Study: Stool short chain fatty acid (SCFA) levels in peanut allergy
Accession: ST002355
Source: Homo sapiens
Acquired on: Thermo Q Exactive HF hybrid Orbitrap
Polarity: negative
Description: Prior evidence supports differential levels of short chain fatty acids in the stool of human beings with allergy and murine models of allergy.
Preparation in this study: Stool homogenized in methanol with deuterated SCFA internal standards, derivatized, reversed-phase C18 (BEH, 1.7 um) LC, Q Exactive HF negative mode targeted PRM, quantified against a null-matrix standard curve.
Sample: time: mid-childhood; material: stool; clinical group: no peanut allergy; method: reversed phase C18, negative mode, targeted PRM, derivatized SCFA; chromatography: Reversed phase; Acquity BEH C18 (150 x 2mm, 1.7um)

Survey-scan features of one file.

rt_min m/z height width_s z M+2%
9.60 242.147 1.5e4 9 - -
9.60 356.924 8.7e3 46 - -
9.60 197.922 7.2e3 3 - -
9.60 362.902 6.3e3 14 - -
9.60 314.151 1.8e4 7 - -
9.61 323.150 1.4e4 4 - -
9.61 180.930 7.7e3 3 - -
9.61 244.985 6.5e3 8 - -
9.61 197.154 1.5e4 9 - -
9.61 290.903 7.7e3 16 - -
9.61 411.893 6.8e3 7 - -
9.61 265.030 6.1e3 8 - -
9.62 284.924 1.1e4 46 - -
9.62 363.125 7.8e3 5 - -
9.62 386.862 7.5e3 5 - -
9.63 342.146 1.6e4 9 - -
9.63 181.016 1.0e4 16 - -
9.63 171.980 9.9e3 3 - -
9.63 263.889 6.8e3 4 - -
9.63 345.155 1.9e4 6 - -
9.63 190.946 1.0e4 25 - -
9.63 342.947 8.1e3 35 - -
9.63 318.061 6.8e3 3 - -
9.64 196.943 9.6e3 15 - -
9.64 383.207 7.2e3 5 - -
9.64 337.889 6.2e3 4 - -
9.64 269.139 8.4e3 11 - -
9.65 254.920 8.8e3 3 - -
9.65 154.989 7.3e3 4 - -
9.65 239.128 2.9e4 5 - -
9.65 438.278 1.8e4 13 - -
9.66 319.889 7.6e3 3 - -
9.66 187.873 6.7e3 8 - -
9.66 430.928 6.6e3 14 - -
9.66 352.912 6.1e3 10 - -
9.66 241.882 1.1e4 31 - -
9.66 185.081 8.8e3 16 - -
9.66 195.040 7.4e3 7 - -
9.66 336.856 6.4e3 9 - -
9.67 174.915 1.4e4 4 - -
9.67 268.191 9.4e3 4 - -
9.67 180.929 9.2e3 7 - -
9.67 206.056 7.2e3 2 - -
9.67 265.910 7.1e3 10 - -
9.67 307.116 7.0e3 5 - -
9.67 154.995 9.4e3 10 - -
9.68 237.956 7.3e3 4 - -
9.68 252.883 6.2e3 3 - -
9.68 271.155 6.4e3 8 - -
9.68 209.012 6.3e3 8 - -
9.69 181.086 2.0e4 10 - -
9.69 363.869 8.6e3 31 - -
9.69 357.154 6.5e3 6 - -
9.69 450.118 6.1e3 2 - -
9.69 423.146 1.1e4 7 - -
9.69 223.901 9.3e3 28 - -
9.69 339.908 8.2e3 8 - -
9.69 283.137 6.6e3 4 - -
9.69 402.898 6.4e3 8 - -
9.69 275.906 6.1e3 3 - -
9.70 440.132 2.6e4 3 1 -
9.70 476.109 1.0e4 3 - -
9.70 331.191 8.3e3 3 - -
9.70 359.170 6.4e3 3 - -
9.70 336.156 1.1e4 3 - -
9.70 381.088 9.5e3 6 - -
9.70 203.056 8.2e3 8 - -
9.70 389.891 7.5e3 5 - -
9.70 377.197 6.7e3 2 - -
9.70 274.885 6.3e3 8 - -
9.70 280.938 6.3e3 3 - -
9.71 315.073 1.9e4 3 - -
9.71 402.146 1.4e4 3 - -
9.71 233.946 6.3e3 2 - -
9.71 250.144 1.0e4 32 - -
9.71 459.884 6.2e3 4 - -
9.72 299.159 2.6e4 4 - -
9.72 316.896 6.9e3 2 - -
9.72 245.102 6.1e3 3 - -
9.72 313.175 7.6e3 21 - -
9.72 165.930 6.7e3 8 - -
9.72 162.892 6.4e3 10 - -
9.73 431.228 1.1e4 2 - -
9.73 320.903 9.4e3 66 - -
9.73 229.900 6.8e3 4 - -
9.73 162.019 8.3e3 3 - -
9.73 234.157 6.1e3 7 - -
9.75 249.934 6.3e3 6 - -
9.75 178.814 6.2e3 5 - -
9.75 382.861 7.4e3 40 - -
9.75 207.975 6.5e3 3 - -
9.75 242.176 6.2e3 6 - -
9.75 215.009 1.9e4 3 - -
9.75 255.037 1.5e4 3 - -
9.75 285.170 9.9e3 5 - -
9.75 180.930 7.4e3 2 - -
9.75 219.949 7.3e3 16 - -
9.75 377.140 6.2e3 6 - -
9.76 169.050 7.6e3 8 - -
9.76 316.896 6.2e3 4 - -
9.76 227.128 1.6e4 6 - -
9.76 297.117 1.1e4 6 - -
9.76 344.125 6.8e3 3 - -
9.77 411.146 1.4e4 4 - -
9.77 169.833 9.9e3 16 - -
9.77 245.103 6.5e3 3 - -
9.77 371.189 1.8e4 10 - -
9.77 215.092 1.1e4 45 - -
9.77 170.832 7.4e3 11 - -
9.77 164.045 6.2e3 6 - -
9.77 319.888 6.1e3 3 - -
9.78 425.125 8.7e3 22 - -
9.78 285.047 8.4e3 3 - -
9.78 228.095 6.5e3 4 - -
9.79 313.111 7.2e3 6 - -
9.79 295.137 7.1e3 15 - -
9.79 180.929 9.0e3 6 - -
9.79 426.848 8.1e3 2 - -
9.79 392.869 7.0e3 14 - -
9.79 312.935 6.8e3 5 - -
9.79 329.170 6.7e3 2 - -
9.79 159.981 6.7e3 10 - -
9.79 458.861 6.3e3 8 - -
9.80 165.893 1.1e4 30 - -
9.80 162.911 8.2e3 35 - -
9.80 369.174 7.6e3 16 - -
9.80 190.904 7.1e3 2 - -
9.80 282.091 6.5e3 2 - -
9.80 180.040 6.3e3 4 - -
9.81 274.960 7.0e3 10 - -
9.81 379.233 6.9e3 4 - -
9.81 388.878 6.8e3 5 - -
9.81 259.909 6.3e3 2 - -
9.81 254.905 6.2e3 7 - -
9.81 299.132 6.2e3 3 - -
9.81 328.894 6.2e3 14 - -
9.81 283.101 1.1e4 6 - -
9.81 341.160 8.7e3 20 - -
9.81 400.909 7.7e3 17 - -
9.81 350.923 7.1e3 11 - -
9.81 336.856 6.3e3 5 - -
9.82 424.102 7.5e3 2 - -
9.82 314.924 6.9e3 22 - -
9.82 352.912 6.5e3 2 - -
9.82 315.160 8.4e3 2 - -
9.82 234.976 8.3e3 2 - -
9.83 383.207 1.0e4 4 - -
9.83 275.906 6.2e3 4 - -
9.83 390.167 1.3e4 3 - -
9.83 202.960 6.1e3 3 - -
9.84 297.244 2.7e4 9 1 -
9.84 248.918 2.0e4 23 - -
9.84 174.996 1.5e4 12 - -
9.84 398.886 1.0e4 42 - -
9.84 243.123 9.1e3 30 - -
9.84 339.908 8.3e3 6 - -
9.84 181.931 6.9e3 11 - -
9.84 377.140 6.9e3 4 - -
9.84 417.082 7.5e3 5 - -
9.84 359.170 6.8e3 5 - -
9.84 263.889 6.1e3 13 - -
9.84 154.995 6.4e3 3 - -
9.85 437.848 6.9e3 12 - -
9.85 154.989 6.8e3 6 - -
9.86 292.987 7.7e3 9 - -
9.86 455.142 7.7e3 13 - -
9.86 286.969 6.9e3 16 - -
9.86 426.848 6.8e3 5 - -
9.86 342.146 6.6e3 2 - -
9.86 342.872 6.6e3 4 - -
9.86 318.952 6.3e3 6 - -
9.87 321.156 6.9e3 2 - -
9.87 384.884 6.7e3 3 - -
9.87 271.086 1.8e4 3 - -
9.87 463.138 1.2e4 12 - -
9.87 182.920 8.4e3 29 - -
9.87 366.978 2.1e4 4 - -
9.87 180.929 8.8e3 15 - -
9.87 388.024 7.4e3 2 - -
9.87 256.846 6.5e3 7 - -
9.87 482.998 6.5e3 1 - -
9.88 368.976 1.5e4 3 - -
9.88 269.139 1.1e4 10 - -
9.88 425.161 9.1e3 8 - -
9.88 368.065 7.4e3 2 - -
9.88 286.908 7.2e3 22 - -
9.88 390.901 7.1e3 5 - -
9.88 181.931 6.3e3 6 - -
9.88 155.873 6.3e3 7 - -
9.88 295.881 6.2e3 4 - -
9.88 343.175 7.6e3 4 - -
9.88 175.060 6.5e3 4 - -
9.89 272.095 1.7e4 2 - -
9.89 385.938 9.2e3 18 - -
9.89 385.122 7.2e3 13 - -
9.89 244.985 6.9e3 11 - -
9.89 411.133 6.5e3 8 - -
9.89 430.928 6.3e3 2 - -
9.89 182.988 6.1e3 4 - -
9.89 189.076 6.3e3 3 - -
9.90 396.154 1.0e4 8 - -
9.90 385.879 9.1e3 43 - -
9.90 178.814 9.0e3 5 - -
9.90 273.170 6.9e3 3 - -
9.90 336.855 6.1e3 4 - -
9.90 297.244 2.4e4 4 - -
9.90 174.996 1.3e4 4 - -
9.90 388.878 6.6e3 3 - -
9.90 187.060 6.3e3 9 - -
9.90 387.876 6.2e3 7 - -
9.90 381.191 1.5e4 4 - -
9.90 277.184 1.3e4 49 - -
9.90 333.170 8.2e3 2 - -
9.90 329.170 7.2e3 3 - -
9.91 379.176 1.8e4 3 - -
9.92 325.166 2.7e4 5 1 -
9.92 439.140 1.6e4 8 - -
9.92 297.116 6.7e3 3 - -
9.92 286.969 6.2e3 10 - -
9.92 335.186 6.2e3 4 - -
9.92 431.228 8.7e3 3 - -
9.92 165.930 7.4e3 2 - -
9.92 254.905 7.2e3 5 - -
9.93 367.146 7.3e3 12 - -
9.93 288.914 6.3e3 4 - -
9.93 319.888 7.2e3 6 - -
9.94 174.914 1.4e4 3 - -
9.94 417.082 8.5e3 17 - -
9.94 247.890 6.4e3 10 - -
9.94 297.062 2.6e4 12 - -
9.94 168.919 6.6e3 9 - -
9.94 313.111 6.6e3 8 - -
9.94 369.174 6.6e3 5 - -
9.94 257.175 1.2e4 5 - -
9.94 320.870 7.0e3 11 - -
9.94 301.155 6.6e3 3 - -
9.95 385.132 2.4e4 3 - -
9.95 385.169 2.1e4 12 - -
9.95 441.126 6.6e3 5 - -
9.96 297.243 2.7e4 1 - -
9.96 287.150 7.5e3 3 - -
9.96 178.814 6.6e3 11 - -
9.96 286.908 9.2e3 47 - -
9.96 315.833 7.1e3 15 - -
9.96 202.960 6.4e3 5 - -
9.97 336.175 2.7e4 5 - -
9.97 307.890 1.1e4 16 - -
9.97 389.891 7.4e3 4 - -
9.97 366.103 7.4e3 2 - -
9.97 187.873 7.2e3 11 - -
9.97 174.001 6.9e3 13 - -
9.97 164.045 6.9e3 3 - -
9.97 339.908 6.6e3 5 - -
9.97 219.949 6.6e3 6 - -
9.97 374.135 2.9e4 3 - -
9.97 391.126 2.9e4 3 - -
9.97 312.135 2.4e4 4 - -
9.97 364.107 2.3e4 3 - -
9.97 331.079 1.8e4 3 - -
9.97 319.113 1.4e4 3 - -
9.97 313.128 6.1e3 4 - -
9.97 243.956 7.0e3 27 - -
9.97 430.928 6.8e3 9 - -
9.97 228.095 6.7e3 4 - -
9.97 425.125 6.5e3 4 - -
9.97 218.970 6.5e3 4 - -
9.98 375.181 2.8e4 3 1 -
9.98 174.997 1.3e4 5 - -
9.98 290.903 6.8e3 7 - -
9.98 225.915 6.1e3 3 - -
9.98 169.833 1.2e4 8 - -
9.98 383.207 1.1e4 4 - -
9.98 399.000 9.7e3 3 - -
9.98 199.097 8.3e3 49 - -
9.98 198.922 7.6e3 6 - -
9.98 432.865 7.5e3 45 - -
9.99 159.938 8.4e3 5 - -
9.99 252.883 6.5e3 3 - -
9.99 397.163 1.7e4 3 - -
9.99 170.832 9.5e3 12 - -
9.99 193.931 6.2e3 3 - -
9.99 316.896 6.1e3 11 - -
10.00 345.170 1.4e4 4 - -
10.01 297.240 1.6e4 3 - -
10.01 491.086 1.3e4 23 - -
10.01 411.133 9.4e3 9 - -
10.01 309.856 7.5e3 24 - -
10.01 383.134 7.0e3 5 - -
10.01 325.901 6.4e3 4 - -
10.02 229.900 6.9e3 14 - -
10.02 280.938 6.3e3 6 - -
10.02 174.914 1.5e4 6 - -
10.02 235.862 7.6e3 44 - -
10.02 450.118 1.2e4 15 - -
10.02 367.146 1.1e4 15 - -
10.02 485.069 6.7e3 2 - -
10.02 411.145 6.4e3 2 - -
10.03 373.149 1.1e4 14 - -
10.03 443.168 7.6e3 2 - -
10.03 263.889 6.8e3 9 - -
10.03 312.935 6.2e3 2 - -
10.04 261.892 9.5e3 30 - -
10.04 159.101 6.3e3 3 - -
10.04 342.872 6.8e3 9 - -
10.04 316.887 6.4e3 2 - -
10.05 210.095 2.5e4 4 - -
10.05 360.857 8.4e3 17 - -
10.05 255.106 1.5e4 5 - -
10.05 285.126 8.9e3 7 - -
10.05 197.922 6.6e3 2 - -
10.06 461.122 7.4e3 4 - -
10.06 208.036 6.6e3 2 - -
10.06 243.956 6.6e3 2 - -
10.06 484.220 2.3e4 3 1 -
10.06 438.214 1.4e4 3 - -
10.06 228.960 9.0e3 5 - -
10.06 387.148 8.2e3 6 - -
10.06 371.106 7.6e3 1 - -
10.06 394.138 7.2e3 3 - -
10.06 399.919 6.6e3 3 - -
10.06 174.996 1.5e4 7 - -
10.06 336.855 6.9e3 3 - -
10.07 246.073 8.7e3 3 - -
10.07 290.903 6.2e3 3 - -
10.07 215.929 2.0e4 3 - -
10.07 217.927 1.9e4 3 - -
10.07 181.016 9.0e3 6 - -
10.08 297.059 2.5e4 2 - -
10.08 257.139 1.1e4 8 - -
10.08 400.909 9.1e3 4 - -
10.08 159.981 7.6e3 25 - -
10.08 344.161 7.3e3 9 - -
10.08 435.123 6.9e3 14 - -
10.08 244.985 6.5e3 10 - -
10.09 190.948 2.0e4 10 - -
10.09 462.206 1.9e4 3 - -
10.09 339.144 1.8e4 7 - -
10.09 445.083 1.1e4 44 - -
10.09 285.080 6.7e3 3 - -
10.09 165.042 2.6e4 3 - -
10.09 342.821 1.4e4 5 - -
10.09 341.094 1.2e4 3 - -
10.09 368.113 8.7e3 2 - -
10.09 283.137 6.8e3 21 - -
10.09 313.111 6.3e3 6 - -
10.09 330.084 2.9e4 3 - -
10.09 227.041 2.8e4 4 - -
10.09 393.080 9.3e3 2 - -
10.09 344.125 7.1e3 4 - -
10.09 323.149 6.9e3 5 - -
10.09 173.117 6.8e3 5 - -
10.09 173.044 6.3e3 2 - -
10.10 181.931 6.3e3 6 - -
10.10 285.170 6.2e3 5 - -
10.10 338.825 1.7e4 4 - -
10.10 269.139 1.6e4 5 - -
10.10 257.175 9.3e3 8 - -
10.11 253.903 7.0e3 23 - -
10.11 430.860 7.9e3 6 - -
10.11 491.133 7.4e3 2 - -
10.11 394.891 6.8e3 5 - -
10.11 245.139 6.5e3 6 - -
10.11 377.140 6.3e3 6 - -
10.12 361.954 1.1e4 2 - -
10.12 313.175 7.8e3 13 - -
10.12 369.905 7.6e3 14 - -
10.12 423.146 2.8e4 4 1 -
10.12 482.204 8.8e3 2 - -
10.12 227.128 6.9e3 3 - -
10.13 353.200 1.9e4 16 - -
10.13 309.170 1.7e4 5 - -
10.13 371.189 1.7e4 5 - -
10.13 174.914 1.5e4 8 - -
10.13 463.138 1.3e4 7 - -
10.13 169.086 9.0e3 12 - -
10.13 314.923 7.1e3 7 - -
10.13 457.121 6.2e3 3 - -
10.13 339.127 2.4e4 4 - -
10.13 174.997 9.4e3 2 - -
10.13 320.870 6.8e3 1 - -
10.13 151.039 6.6e3 10 - -
10.13 459.884 6.3e3 4 - -
10.14 203.055 9.7e3 13 - -
10.14 159.101 8.2e3 9 - -
10.14 247.890 6.6e3 4 - -
10.14 373.149 6.8e3 5 - -
10.14 154.989 6.7e3 2 - -
10.15 297.242 2.7e4 2 - -
10.15 444.891 8.5e3 49 - -
10.15 385.122 8.4e3 19 - -
10.15 209.935 6.2e3 8 - -
10.15 393.153 1.6e4 4 - -
10.15 388.891 9.4e3 61 - -
10.15 168.919 7.2e3 6 - -
10.16 347.147 1.7e4 3 - -
10.16 415.135 1.4e4 3 - -
10.16 381.191 8.2e3 6 - -
10.16 178.814 6.7e3 3 - -
10.16 456.188 6.6e3 3 - -
10.16 289.090 2.7e4 4 1 -
